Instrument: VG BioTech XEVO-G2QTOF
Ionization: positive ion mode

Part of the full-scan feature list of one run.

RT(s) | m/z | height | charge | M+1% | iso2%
466 | 139.991 | 1.9e2 | - | - | -
466 | 451.255 | 3.5e2 | - | - | -
466 | 188.955 | 1.2e2 | - | - | -
466 | 139.984 | 1.8e2 | - | - | -
466 | 131.533 | 1.4e2 | - | - | -
466 | 102.034 | 1.4e2 | - | - | -
466 | 452.249 | 1.4e2 | - | - | -
467 | 163.146 | 2.0e2 | - | - | -
467 | 141.983 | 1.9e2 | - | - | -
467 | 130.047 | 1.7e2 | - | - | -
467 | 171.149 | 1.2e2 | - | - | -
467 | 213.183 | 2.5e2 | - | - | -
467 | 224.160 | 1.7e2 | - | - | -
467 | 182.962 | 1.3e2 | - | - | -
467 | 451.243 | 2.6e2 | - | - | -
467 | 224.167 | 2.6e2 | - | - | -
467 | 139.985 | 2.1e2 | - | - | -
467 | 130.050 | 2.0e2 | - | - | -
468 | 213.187 | 1.6e2 | - | - | -
468 | 147.929 | 1.7e2 | - | - | -
468 | 195.994 | 1.3e2 | - | - | -
469 | 186.954 | 2.4e2 | - | - | -
469 | 295.222 | 1.8e2 | - | - | -
469 | 153.134 | 1.3e2 | - | - | -
469 | 182.958 | 1.1e2 | - | - | -
469 | 139.989 | 2.9e2 | - | - | -
469 | 94.044 | 1.9e2 | - | - | -
469 | 147.932 | 1.7e2 | - | - | -
469 | 224.164 | 2.7e2 | - | - | -
469 | 279.236 | 1.4e2 | - | - | -
471 | 111.521 | 3.6e2 | - | - | -
471 | 169.978 | 2.7e2 | - | - | -
471 | 130.968 | 2.6e2 | - | - | -
471 | 113.017 | 2.4e2 | - | - | -
471 | 181.160 | 2.1e2 | - | - | -
471 | 91.501 | 1.7e2 | - | - | -
471 | 142.121 | 1.6e2 | - | - | -
471 | 281.249 | 1.5e2 | - | - | -
471 | 188.954 | 1.5e2 | - | - | -
471 | 149.929 | 1.2e2 | - | - | -
471 | 251.202 | 1.2e2 | - | - | -
472 | 195.991 | 1.2e2 | - | - | -
472 | 131.532 | 1.5e2 | - | - | -
472 | 169.974 | 1.2e2 | - | - | -
472 | 181.155 | 1.1e2 | - | - | -
473 | 90.509 | 1.2e2 | - | - | -
473 | 184.988 | 3.2e2 | - | - | -
473 | 295.227 | 1.4e2 | - | - | -
473 | 112.516 | 1.6e2 | - | - | -
474 | 269.210 | 3.2e2 | - | - | -
474 | 141.984 | 1.8e2 | - | - | -
474 | 142.122 | 1.5e2 | - | - | -
474 | 223.989 | 2.4e2 | - | - | -
474 | 186.981 | 2.3e2 | - | - | -
474 | 190.958 | 1.4e2 | - | - | -
474 | 147.934 | 1.2e2 | - | - | -
474 | 213.182 | 1.2e2 | - | - | -
475 | 94.044 | 1.3e2 | - | - | -
475 | 110.521 | 1.1e2 | - | - | -
475 | 171.148 | 1.5e2 | - | - | -
475 | 188.958 | 1.1e2 | - | - | -
475 | 251.199 | 2.6e2 | - | - | -
475 | 125.094 | 1.2e2 | - | - | -
476 | 223.985 | 1.7e2 | - | - | -
476 | 227.202 | 1.5e2 | - | - | -
476 | 130.967 | 1.5e2 | - | - | -
476 | 186.957 | 2.0e2 | - | - | -
476 | 156.988 | 1.2e2 | - | - | -
477 | 130.049 | 1.9e2 | - | - | -
477 | 269.210 | 1.8e2 | - | - | -
477 | 147.927 | 1.4e2 | - | - | -
477 | 170.086 | 1.2e2 | - | - | -
477 | 139.985 | 3.4e2 | - | - | -
477 | 296.122 | 2.5e2 | - | - | -
477 | 123.078 | 1.7e2 | - | - | -
477 | 128.950 | 1.4e2 | - | - | -
477 | 435.251 | 2.1e2 | - | - | -
477 | 153.127 | 1.7e2 | - | - | -
477 | 154.987 | 1.2e2 | - | - | -
477 | 190.958 | 1.2e2 | - | - | -
477 | 509.246 | 2.0e2 | - | - | -
477 | 275.611 | 1.5e2 | - | - | -
478 | 112.518 | 2.7e2 | - | - | -
478 | 502.317 | 1.2e2 | - | - | -
478 | 199.168 | 1.2e2 | - | - | -
478 | 268.176 | 1.7e2 | - | - | -
478 | 337.210 | 1.5e2 | - | - | -
478 | 141.981 | 1.4e2 | - | - | -
478 | 165.981 | 1.4e2 | - | - | -
478 | 139.987 | 3.7e2 | - | - | -
478 | 213.186 | 1.7e2 | - | - | -
478 | 131.535 | 1.3e2 | - | - | -
478 | 211.170 | 1.1e2 | - | - | -
479 | 190.960 | 1.5e2 | - | - | -
479 | 517.320 | 2.2e2 | - | - | -
479 | 156.991 | 1.7e2 | - | - | -
479 | 269.207 | 1.5e2 | - | - | -
479 | 510.220 | 1.1e2 | - | - | -
479 | 435.257 | 1.2e2 | - | - | -
479 | 281.247 | 2.6e2 | - | - | -
479 | 163.036 | 1.4e2 | - | - | -
479 | 128.951 | 1.3e2 | - | - | -
479 | 147.929 | 1.1e2 | - | - | -
479 | 267.170 | 3.1e2 | - | - | -
479 | 295.230 | 1.3e2 | - | - | -
480 | 195.992 | 1.2e2 | - | - | -
480 | 176.087 | 1.1e2 | - | - | -
481 | 131.531 | 1.4e2 | - | - | -
481 | 81.518 | 1.3e2 | - | - | -
481 | 158.005 | 1.2e2 | - | - | -
481 | 110.020 | 2.7e2 | - | - | -
481 | 169.975 | 1.8e2 | - | - | -
481 | 156.986 | 1.4e2 | - | - | -
481 | 91.503 | 1.2e2 | - | - | -
482 | 186.977 | 1.4e2 | - | - | -
482 | 113.020 | 1.5e2 | - | - | -
482 | 249.184 | 1.5e2 | - | - | -
483 | 295.222 | 1.7e2 | - | - | -
483 | 224.159 | 1.5e2 | - | - | -
483 | 195.997 | 1.2e2 | - | - | -
483 | 102.035 | 1.1e2 | - | - | -
483 | 295.228 | 2.8e2 | - | - | -
483 | 281.243 | 2.3e2 | 1 | 28 | -
483 | 141.985 | 1.6e2 | - | - | -
483 | 199.169 | 1.5e2 | - | - | -
483 | 149.931 | 1.3e2 | - | - | -
483 | 213.189 | 1.2e2 | - | - | -
483 | 139.984 | 2.0e2 | - | - | -
483 | 223.991 | 1.3e2 | - | - | -
483 | 151.037 | 1.2e2 | - | - | -
484 | 182.988 | 1.1e2 | - | - | -
484 | 142.122 | 1.8e2 | - | - | -
484 | 131.535 | 1.4e2 | - | - | -
484 | 223.985 | 2.0e2 | - | - | -
484 | 186.979 | 1.5e2 | - | - | -
485 | 251.196 | 1.6e2 | - | - | -
485 | 129.128 | 2.7e2 | - | - | -
485 | 91.503 | 2.1e2 | - | - | -
485 | 102.033 | 1.6e2 | - | - | -
485 | 199.173 | 1.4e2 | - | - | -
485 | 111.112 | 1.3e2 | - | - | -
485 | 90.505 | 3.1e2 | - | - | -
485 | 190.957 | 1.8e2 | - | - | -
485 | 130.051 | 1.4e2 | - | - | -
485 | 224.173 | 1.3e2 | - | - | -
485 | 131.531 | 1.3e2 | - | - | -
486 | 113.017 | 2.0e2 | - | - | -
486 | 251.140 | 1.3e2 | - | - | -
486 | 295.222 | 1.7e2 | - | - | -
486 | 158.002 | 1.6e2 | - | - | -
486 | 163.040 | 1.4e2 | - | - | -
486 | 182.960 | 1.4e2 | - | - | -
486 | 171.993 | 1.1e2 | - | - | -
486 | 156.989 | 1.6e2 | - | - | -
487 | 158.964 | 3.5e2 | - | - | -
487 | 171.149 | 2.3e2 | - | - | -
487 | 169.975 | 1.3e2 | - | - | -
487 | 102.036 | 1.2e2 | - | - | -
487 | 110.018 | 2.0e2 | - | - | -
487 | 472.295 | 1.3e2 | - | - | -
488 | 224.162 | 2.3e2 | - | - | -
488 | 130.051 | 1.9e2 | - | - | -
488 | 281.248 | 3.1e2 | - | - | -
488 | 169.978 | 2.4e2 | - | - | -
488 | 142.124 | 2.3e2 | - | - | -
488 | 129.126 | 2.2e2 | - | - | -
488 | 147.931 | 2.0e2 | - | - | -
488 | 185.155 | 1.9e2 | - | - | -
488 | 419.264 | 1.4e2 | - | - | -
488 | 149.931 | 1.2e2 | - | - | -
488 | 419.258 | 1.8e2 | - | - | -
488 | 186.959 | 1.5e2 | - | - | -
488 | 148.059 | 1.2e2 | - | - | -
489 | 91.504 | 1.8e2 | - | - | -
489 | 213.186 | 1.2e2 | - | - | -
489 | 281.243 | 3.2e2 | - | - | -
489 | 435.256 | 2.0e2 | - | - | -
489 | 186.983 | 1.9e2 | - | - | -
489 | 142.119 | 1.4e2 | - | - | -
489 | 171.993 | 1.1e2 | - | - | -
489 | 498.317 | 1.2e2 | - | - | -
489 | 167.141 | 1.2e2 | - | - | -
490 | 453.259 | 2.5e2 | - | - | -
490 | 182.984 | 1.4e2 | - | - | -
490 | 283.173 | 1.6e2 | - | - | -
490 | 199.166 | 1.2e2 | - | - | -
490 | 514.311 | 1.7e2 | - | - | -
490 | 295.232 | 1.4e2 | - | - | -
490 | 169.981 | 1.2e2 | - | - | -
490 | 224.159 | 1.4e2 | - | - | -
492 | 297.243 | 1.4e2 | - | - | -
492 | 279.237 | 1.8e2 | - | - | -
492 | 182.963 | 1.5e2 | - | - | -
492 | 153.125 | 1.2e2 | - | - | -
492 | 190.960 | 1.2e2 | - | - | -
492 | 325.234 | 2.6e2 | - | - | -
492 | 141.979 | 1.2e2 | - | - | -
492 | 295.226 | 1.8e2 | - | - | -
492 | 131.532 | 1.6e2 | - | - | -
493 | 130.968 | 3.3e2 | - | - | -
